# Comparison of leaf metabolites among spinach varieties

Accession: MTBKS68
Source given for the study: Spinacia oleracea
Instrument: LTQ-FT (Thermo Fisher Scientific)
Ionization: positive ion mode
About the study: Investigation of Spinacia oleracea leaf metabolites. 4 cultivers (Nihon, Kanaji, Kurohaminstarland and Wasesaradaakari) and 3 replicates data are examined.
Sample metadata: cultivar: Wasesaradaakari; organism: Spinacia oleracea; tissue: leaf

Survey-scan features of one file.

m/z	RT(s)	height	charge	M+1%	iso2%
784.563	2772	1.9e4	-	-	-
376.031	2772	1.9e4	-	-	-
782.495	2772	9.5e3	-	-	-
672.423	2772	8.2e3	-	-	-
236.178	2772	3.7e3	-	-	-
236.184	2777	3.7e4	-	-	-
391.269	2777	8.0e3	-	-	-
253.086	2777	7.0e3	-	-	-
540.599	2777	6.8e3	-	-	-
622.275	2777	5.1e3	-	-	-
378.046	2777	4.9e3	-	-	-
810.937	2777	4.9e3	-	-	-
783.589	2781	3.9e4	-	-	-
376.031	2784	1.7e4	-	-	-
142.097	2784	1.0e4	-	-	-
842.563	2784	7.9e3	-	-	-
541.615	2784	6.5e3	-	-	-
602.438	2784	4.4e3	-	-	-
390.279	2784	4.1e3	-	-	-
394.336	2785	9.9e3	-	-	-
327.271	2785	6.5e3	-	-	-
260.849	2785	6.0e3	-	-	-
143.118	2787	5.2e3	-	-	-
1214.780	2789	9.4e3	-	-	-
1100.714	2789	9.1e3	-	-	-
743.541	2789	5.6e3	-	-	-
565.404	2790	5.0e4	1	51	-
236.184	2790	3.8e4	-	-	-
817.514	2790	1.1e4	-	-	-
260.861	2790	7.3e3	-	-	-
376.024	2790	4.3e3	-	-	-
391.788	2792	1.7e4	-	-	-
810.901	2792	8.8e3	2	76	-
782.442	2792	5.3e3	-	-	-
711.496	2794	6.8e3	-	-	-
391.795	2794	5.4e3	-	-	-
782.479	2795	9.0e3	-	-	-
859.534	2795	8.6e3	-	-	-
810.937	2795	8.0e3	-	-	-
784.609	2795	5.3e3	-	-	-
